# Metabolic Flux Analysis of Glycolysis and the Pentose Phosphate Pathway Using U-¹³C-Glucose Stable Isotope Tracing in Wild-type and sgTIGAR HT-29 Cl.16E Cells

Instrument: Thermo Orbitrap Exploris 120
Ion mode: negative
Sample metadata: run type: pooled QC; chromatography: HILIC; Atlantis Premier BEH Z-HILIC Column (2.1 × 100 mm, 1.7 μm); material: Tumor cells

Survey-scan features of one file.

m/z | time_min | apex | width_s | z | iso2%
752.8407 | 3.69 | 6.1e4 | 2 | - | -
836.6741 | 3.69 | 5.6e4 | 2 | - | -
600.7839 | 3.69 | 5.4e4 | 4 | - | -
698.7607 | 3.69 | 5.3e4 | 5 | - | -
598.7864 | 3.69 | 5.2e4 | 3 | - | -
834.6760 | 3.69 | 5.1e4 | 2 | - | -
948.7925 | 3.69 | 4.7e4 | 2 | - | -
846.7465 | 3.69 | 4.2e4 | 3 | - | -
736.6992 | 3.69 | 4.1e4 | 2 | - | -
934.6500 | 3.69 | 4.0e4 | 2 | - | -
574.8587 | 3.69 | 4.0e4 | 2 | - | -
474.8828 | 3.69 | 3.9e4 | 4 | - | -
404.8298 | 3.69 | 3.9e4 | 3 | - | -
580.8207 | 3.69 | 3.5e4 | 3 | - | -
780.7654 | 3.69 | 3.3e4 | 2 | - | -
852.8158 | 3.69 | 3.3e4 | 2 | - | -
1032.6246 | 3.69 | 3.1e4 | 2 | - | -
556.8859 | 3.69 | 3.0e4 | 2 | - | -
858.7195 | 3.70 | 2.0e5 | 12 | 1 | -
760.7429 | 3.70 | 1.4e5 | 13 | - | -
664.7638 | 3.70 | 1.2e5 | 6 | - | -
842.7482 | 3.70 | 1.1e5 | 7 | - | -
862.7157 | 3.70 | 9.8e4 | 11 | - | -
940.7239 | 3.70 | 9.8e4 | 3 | - | -
564.7888 | 3.70 | 8.5e4 | 7 | - | -
566.7871 | 3.70 | 6.6e4 | 7 | - | -
1038.7021 | 3.70 | 5.7e4 | 3 | - | -
500.8095 | 3.70 | 5.3e4 | 3 | - | -
794.7399 | 3.70 | 4.4e4 | 2 | - | -
861.7215 | 3.70 | 4.4e4 | 2 | - | -
802.8113 | 3.71 | 1.1e5 | 11 | - | -
1040.7031 | 3.71 | 5.9e4 | 4 | - | -
965.7692 | 3.71 | 5.5e4 | 5 | - | -
796.7378 | 3.71 | 5.4e4 | 3 | - | -
502.8071 | 3.71 | 3.6e4 | 3 | - | -
908.8571 | 3.71 | 3.6e4 | 2 | - | -
992.6901 | 3.71 | 3.3e4 | 2 | - | -
968.7654 | 3.71 | 3.2e4 | 2 | - | -
662.7657 | 3.72 | 1.4e5 | 14 | - | -
762.7406 | 3.72 | 1.3e5 | 14 | - | -
804.8094 | 3.72 | 9.4e4 | 10 | - | -
1000.7637 | 3.72 | 6.9e4 | 5 | - | -
998.7630 | 3.72 | 6.3e4 | 2 | - | -
867.7934 | 3.72 | 4.7e4 | 5 | - | -
902.7865 | 3.72 | 1.1e5 | 6 | - | -
706.8326 | 3.72 | 6.7e4 | 13 | - | -
892.7167 | 3.73 | 4.4e4 | 4 | - | -
919.7629 | 3.74 | 9.2e4 | 5 | - | -
894.7149 | 3.74 | 7.8e4 | 4 | - | -
427.8802 | 3.74 | 7.3e4 | 6 | - | -
824.7797 | 3.74 | 4.7e4 | 5 | - | -
510.8789 | 3.74 | 4.6e4 | 8 | - | -
396.9792 | 3.75 | 1.5e5 | 10 | - | -
528.8499 | 3.75 | 1.1e5 | 8 | - | -
606.8929 | 3.75 | 4.9e4 | 4 | - | -
696.7637 | 3.75 | 4.2e4 | 5 | - | -
724.8035 | 3.75 | 2.0e5 | 8 | - | -
822.7810 | 3.75 | 1.8e5 | 9 | - | -
888.7610 | 3.75 | 7.0e4 | 9 | - | -
642.0917 | 3.75 | 5.2e4 | 10 | - | -
714.9027 | 3.75 | 4.6e4 | 5 | - | -
592.8310 | 3.76 | 1.1e5 | 8 | - | -
686.7722 | 3.76 | 6.9e4 | 3 | - | -
412.9569 | 3.76 | 5.6e4 | 9 | - | -
494.9563 | 3.77 | 1.8e5 | 9 | - | -
626.8271 | 3.77 | 1.7e5 | 8 | - | -
1018.7331 | 3.77 | 1.2e5 | 8 | - | -
960.6930 | 3.77 | 9.5e4 | 7 | - | -
900.7891 | 3.77 | 9.0e4 | 8 | - | -
936.8116 | 3.77 | 8.7e4 | 3 | - | -
723.8093 | 3.77 | 8.1e4 | 6 | - | -
574.8571 | 3.77 | 8.1e4 | 4 | - | -
496.9541 | 3.77 | 6.1e4 | 10 | - | -
764.7393 | 3.77 | 6.1e4 | 13 | - | -
860.7174 | 3.78 | 1.8e5 | 13 | - | -
544.9032 | 3.78 | 1.5e5 | 2 | - | -
632.8618 | 3.78 | 1.4e5 | 8 | - | -
652.8715 | 3.78 | 1.3e5 | 7 | - | -
923.7908 | 3.78 | 7.9e4 | 7 | - | -
631.9048 | 3.78 | 2.5e5 | 10 | - | -
729.8813 | 3.78 | 2.3e5 | 10 | - | -
958.6941 | 3.78 | 1.7e5 | 9 | - | -
956.6966 | 3.78 | 1.7e5 | 10 | - | -
651.8761 | 3.78 | 1.5e5 | 8 | - | -
492.8546 | 3.78 | 1.4e5 | 10 | - | -
704.8348 | 3.78 | 9.1e4 | 12 | - | -
1023.8139 | 3.78 | 8.0e4 | 4 | - | -
870.7885 | 3.78 | 7.9e4 | 10 | - | -
392.8798 | 3.79 | 1.6e5 | 11 | - | -
508.8843 | 3.79 | 1.5e5 | 8 | - | -
410.9069 | 3.79 | 1.0e5 | 10 | - | -
453.8960 | 3.79 | 9.5e4 | 10 | - | -
605.8687 | 3.79 | 7.2e4 | 7 | - | -
920.7578 | 3.80 | 2.0e5 | 8 | - | -
589.8369 | 3.80 | 1.6e5 | 9 | - | -
553.8984 | 3.80 | 1.0e5 | 4 | - | -
534.8830 | 3.80 | 1.0e5 | 8 | - | -
608.8567 | 3.80 | 9.9e4 | 12 | - | -
430.8726 | 3.80 | 8.6e4 | 9 | - | -
629.8600 | 3.80 | 6.5e4 | 5 | - | -
554.8942 | 3.80 | 5.1e4 | 5 | - | -
788.7847 | 3.81 | 2.7e5 | 9 | 1 | -
436.9059 | 3.81 | 1.6e5 | 6 | - | -
634.8984 | 3.81 | 1.3e5 | 9 | - | -
539.9143 | 3.81 | 9.4e4 | 4 | - | -
651.8453 | 3.81 | 8.0e4 | 5 | - | -
828.8133 | 3.81 | 8.0e4 | 8 | - | -
690.9102 | 3.81 | 7.3e4 | 4 | - | -
507.8909 | 3.81 | 6.2e4 | 6 | - | -
398.9768 | 3.81 | 4.8e4 | 5 | - | -
536.8814 | 3.81 | 4.8e4 | 4 | - | -
408.9109 | 3.81 | 2.8e5 | 9 | - | -
690.8074 | 3.81 | 2.4e5 | 8 | - | -
606.8608 | 3.81 | 2.2e5 | 11 | - | -
830.8536 | 3.81 | 1.5e5 | 4 | - | -
637.8916 | 3.81 | 1.0e5 | 3 | - | -
730.8374 | 3.81 | 1.0e5 | 9 | - | -
928.8327 | 3.81 | 8.7e4 | 6 | - | -
551.8735 | 3.81 | 8.7e4 | 9 | - | -
634.8589 | 3.81 | 7.3e4 | 8 | - | -
451.9045 | 3.81 | 7.1e4 | 4 | - | -
732.8360 | 3.81 | 6.8e4 | 4 | - | -
833.8462 | 3.82 | 1.3e5 | 2 | - | -
649.8478 | 3.82 | 7.0e4 | 10 | - | -
1030.7301 | 3.82 | 5.8e4 | 4 | - | -
787.7900 | 3.83 | 1.9e5 | 9 | - | -
441.9378 | 3.83 | 1.0e5 | 4 | - | -
735.8684 | 3.83 | 9.7e4 | 3 | - | -
938.8083 | 3.83 | 9.1e4 | 2 | - | -
510.9337 | 3.83 | 6.8e4 | 4 | - | -
931.8232 | 3.83 | 6.8e4 | 3 | - | -
433.9060 | 3.83 | 6.1e4 | 7 | - | -
525.8571 | 3.83 | 5.3e4 | 2 | - | -
838.8333 | 3.84 | 2.3e5 | 2 | - | -
936.8104 | 3.84 | 1.9e5 | 2 | - | -
840.8329 | 3.84 | 1.4e5 | 2 | - | -
829.8579 | 3.84 | 9.2e4 | 9 | - | -
1001.7105 | 3.84 | 8.3e4 | 6 | - | -
742.8555 | 3.84 | 1.3e5 | 2 | - | -
546.9017 | 3.84 | 1.2e5 | 1 | - | -
1034.7870 | 3.84 | 1.2e5 | 2 | - | -
644.8790 | 3.84 | 1.1e5 | 5 | - | -
976.7459 | 3.84 | 9.9e4 | 2 | - | -
633.9029 | 3.84 | 9.1e4 | 10 | - | -
878.7682 | 3.84 | 9.0e4 | 2 | - | -
927.8356 | 3.84 | 7.9e4 | 3 | - | -
951.7198 | 3.84 | 6.0e4 | 1 | - | -
880.7677 | 3.84 | 5.9e4 | 2 | - | -
723.8103 | 3.84 | 5.8e4 | 2 | - | -
495.9584 | 3.84 | 5.8e4 | 1 | - | -
952.7198 | 3.85 | 8.0e4 | 2 | - | -
978.7453 | 3.85 | 7.6e4 | 2 | - | -
822.8591 | 3.85 | 6.4e4 | 2 | - | -
448.9247 | 3.85 | 5.5e4 | 2 | - | -
938.7307 | 3.86 | 1.1e5 | 10 | 1 | -
1041.7129 | 3.86 | 5.2e4 | 2 | - | -
406.1826 | 3.87 | 7.9e4 | 3 | - | -
908.8584 | 3.87 | 7.6e4 | 4 | 1 | 58
490.9140 | 3.87 | 6.8e4 | 9 | - | -
1020.7357 | 3.87 | 5.7e4 | 5 | - | -
900.7882 | 3.87 | 4.7e4 | 3 | - | -
1006.8350 | 3.87 | 4.4e4 | 2 | - | -
998.7662 | 3.87 | 3.1e4 | 3 | - | -
840.7538 | 3.87 | 1.5e5 | 9 | - | -
842.7505 | 3.87 | 1.4e5 | 7 | - | -
810.8808 | 3.87 | 1.2e5 | 5 | 1 | 55
742.7768 | 3.87 | 8.4e4 | 6 | - | -
714.9037 | 3.87 | 6.9e4 | 4 | - | -
1038.7079 | 3.87 | 6.6e4 | 9 | - | -
564.7889 | 3.87 | 6.1e4 | 7 | - | -
968.7675 | 3.87 | 6.0e4 | 5 | - | -
392.9372 | 3.87 | 5.9e4 | 10 | - | -
922.6989 | 3.87 | 4.1e4 | 4 | - | -
861.7212 | 3.87 | 3.7e4 | 5 | - | -
666.7616 | 3.87 | 3.3e4 | 5 | - | -
818.7059 | 3.87 | 3.1e4 | 6 | - | -
883.7207 | 3.87 | 3.1e4 | 2 | - | -
607.9357 | 3.87 | 2.9e4 | 3 | - | -
418.9737 | 3.88 | 2.8e5 | 4 | 1 | 16
614.9274 | 3.88 | 2.7e5 | 5 | 1 | 29
516.9506 | 3.88 | 2.0e5 | 4 | - | -
712.9044 | 3.88 | 1.9e5 | 5 | - | -
940.7307 | 3.88 | 1.5e5 | 7 | - | -
922.7567 | 3.88 | 9.5e4 | 10 | - | -
942.7243 | 3.88 | 9.0e4 | 5 | - | -
844.7475 | 3.88 | 8.8e4 | 6 | - | -
1046.7708 | 3.88 | 5.8e4 | 6 | 1 | 65
772.8112 | 3.88 | 5.5e4 | 6 | - | -
1040.7026 | 3.88 | 5.5e4 | 4 | - | -
846.7476 | 3.88 | 4.1e4 | 5 | 1 | -
1020.6735 | 3.88 | 3.0e4 | 4 | - | -
746.7684 | 3.89 | 7.0e4 | 7 | - | -
598.9538 | 3.89 | 5.9e4 | 11 | 1 | 24
644.8002 | 3.89 | 5.3e4 | 7 | - | -
696.9308 | 3.89 | 4.5e4 | 9 | - | -
926.7521 | 3.89 | 4.4e4 | 6 | - | -
566.7865 | 3.89 | 4.2e4 | 7 | - | -
1006.7005 | 3.89 | 4.0e4 | 4 | - | -
590.8852 | 3.89 | 3.5e4 | 9 | - | -
816.7101 | 3.89 | 3.3e4 | 3 | - | -
